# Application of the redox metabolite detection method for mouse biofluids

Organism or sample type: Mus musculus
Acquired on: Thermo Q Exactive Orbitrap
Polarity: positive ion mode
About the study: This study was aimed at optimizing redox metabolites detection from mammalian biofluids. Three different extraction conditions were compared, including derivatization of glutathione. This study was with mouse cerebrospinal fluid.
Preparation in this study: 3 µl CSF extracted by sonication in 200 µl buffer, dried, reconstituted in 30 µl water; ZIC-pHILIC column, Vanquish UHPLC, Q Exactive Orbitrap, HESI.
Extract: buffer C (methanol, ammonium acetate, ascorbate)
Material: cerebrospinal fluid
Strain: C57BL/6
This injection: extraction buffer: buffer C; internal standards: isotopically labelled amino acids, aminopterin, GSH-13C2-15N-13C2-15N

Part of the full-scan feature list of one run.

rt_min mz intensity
8.96 296.097 6.5e4
8.96 747.118 5.3e4
8.96 276.090 5.2e4
8.96 284.079 3.8e4
8.96 474.003 3.1e4
8.99 233.026 1.2e5
8.99 377.118 7.8e4
8.99 540.136 5.8e4
8.99 264.071 4.5e4
8.99 735.089 4.2e4
8.99 318.092 4.1e4
8.99 343.074 3.3e4
9.01 744.091 1.0e5
9.01 460.019 9.4e4
9.01 320.108 9.1e4
9.01 550.065 8.8e4
9.01 389.010 7.5e4
9.01 132.118 7.4e4
9.01 387.102 7.1e4
9.01 334.123 5.3e4
9.01 354.975 5.0e4
9.01 417.041 5.0e4
9.01 337.087 4.9e4
9.01 162.099 4.8e4
9.01 273.071 4.6e4
9.01 415.097 4.3e4
9.01 133.083 3.9e4
9.01 259.092 3.3e4
9.04 351.055 1.2e5
9.04 403.097 6.8e4
9.04 145.049 6.6e4
9.04 119.045 6.5e4
9.04 233.113 5.5e4
9.04 566.060 5.4e4
9.04 386.119 4.6e4
9.04 167.154 3.5e4
9.04 412.098 3.4e4
9.06 268.102 1.2e5
9.06 201.050 9.6e4
9.06 294.100 9.6e4
9.06 176.055 6.5e4
9.06 439.033 4.3e4
9.06 645.032 4.2e4
9.06 317.149 4.1e4
9.09 198.097 1.1e5
9.09 258.519 1.1e5
9.09 215.066 9.6e4
9.09 531.156 8.7e4
9.09 406.114 8.4e4
9.09 272.042 7.2e4
9.09 413.037 7.0e4
9.09 206.066 6.6e4
9.09 97.028 6.5e4
9.09 136.062 6.2e4
9.09 288.021 5.9e4
9.09 417.068 5.1e4
9.09 467.547 4.9e4
9.09 456.060 4.4e4
9.09 158.045 4.2e4
9.09 183.040 4.2e4
9.09 305.097 3.6e4
9.09 219.047 3.0e4
9.11 323.017 1.2e5
9.11 193.053 1.2e5
9.11 364.055 1.1e5
9.11 192.086 1.0e5
9.11 560.056 9.5e4
9.11 219.061 7.5e4
9.11 277.997 6.8e4
9.11 430.064 6.7e4
9.11 115.039 6.7e4
9.11 336.104 4.9e4
9.11 223.063 3.2e4
9.13 292.113 1.2e5
9.13 575.035 1.1e5
9.13 394.078 1.1e5
9.13 278.086 9.5e4
9.13 500.055 9.5e4
9.13 499.046 6.9e4
9.13 218.066 6.8e4
9.13 128.034 6.7e4
9.13 391.046 6.4e4
9.13 415.042 6.3e4
9.13 345.103 5.8e4
9.13 324.022 5.7e4
9.13 326.095 5.1e4
9.13 107.070 4.9e4
9.13 324.092 4.5e4
9.13 174.992 4.5e4
9.13 147.092 4.1e4
9.13 367.097 4.0e4
9.16 365.082 1.1e5
9.16 214.986 9.7e4
9.16 217.129 8.1e4
9.16 177.031 7.8e4
9.16 368.048 7.7e4
9.16 171.040 6.9e4
9.16 102.091 6.9e4
9.16 189.050 6.8e4
9.16 421.106 6.3e4
9.16 593.040 6.2e4
9.16 346.535 6.0e4
9.16 380.087 5.7e4
9.16 278.995 5.6e4
9.16 346.087 5.5e4
9.16 442.039 5.5e4
9.16 304.113 5.5e4
9.16 302.049 5.0e4
9.16 402.012 4.9e4
9.16 235.055 4.8e4
9.16 404.129 4.7e4
9.16 283.059 3.6e4
9.18 415.026 1.1e5
9.18 291.081 1.1e5
9.18 508.054 8.9e4
9.18 367.149 5.9e4
9.18 417.009 5.6e4
9.18 559.150 4.7e4
9.18 135.080 4.5e4
9.18 258.060 4.4e4
9.18 101.060 3.8e4
9.21 340.000 8.8e4
9.21 442.537 8.2e4
9.21 130.039 6.8e4
9.21 448.119 6.4e4
9.21 468.548 6.2e4
9.21 197.055 5.8e4
9.21 232.996 4.6e4
9.21 237.196 3.7e4
9.21 111.055 3.0e4
9.23 112.039 1.2e5
9.23 559.055 1.2e5
9.23 128.018 1.0e5
9.23 297.039 7.8e4
9.23 295.113 7.8e4
9.23 751.063 6.2e4
9.23 314.011 4.8e4
9.23 322.294 4.6e4
9.23 482.404 4.6e4
9.23 85.052 4.5e4
9.23 209.153 4.4e4
9.23 316.063 4.3e4
9.23 415.060 4.3e4
9.23 226.159 3.9e4
9.23 142.123 3.9e4
9.23 109.101 3.8e4
9.23 250.111 3.7e4
9.26 576.409 5.9e4
9.26 457.157 5.6e4
9.26 404.012 5.4e4
9.26 237.018 5.0e4
9.26 118.050 4.5e4
9.26 569.054 4.0e4
9.26 156.138 3.9e4
9.26 516.121 3.9e4
9.26 327.077 3.9e4
9.26 123.117 3.8e4
9.28 438.378 5.9e4
9.28 124.039 5.7e4
9.28 162.099 4.8e4
9.28 612.181 4.5e4
9.28 448.349 4.2e4
9.28 229.235 3.8e4
9.28 424.362 3.5e4
9.28 173.153 3.1e4
9.28 217.081 2.8e4
9.31 130.091 9.7e4
9.31 255.058 5.0e4
9.31 192.069 4.7e4
9.31 380.241 3.9e4
9.31 99.055 3.8e4
9.31 240.035 3.5e4
9.33 120.044 1.2e5
9.33 507.126 8.3e4
9.33 247.092 6.6e4
9.33 250.086 5.6e4
9.33 169.986 4.5e4
9.33 294.227 4.4e4
9.33 345.077 4.3e4
9.33 360.149 3.9e4
9.33 418.008 3.1e4
9.33 415.211 3.0e4
9.33 116.107 2.7e4
9.36 245.076 1.2e5
9.36 133.061 1.1e5
9.36 152.032 7.7e4
9.36 581.052 7.6e4
9.36 405.020 6.5e4
9.36 189.123 6.3e4
9.36 312.082 5.9e4
9.36 582.057 5.3e4
9.36 226.180 5.2e4
9.36 539.111 5.2e4
9.36 526.431 3.8e4
9.36 327.252 3.5e4
9.36 289.054 3.0e4
9.36 225.196 2.5e4
9.38 185.032 6.4e4
9.38 369.428 4.9e4
9.38 345.042 4.7e4
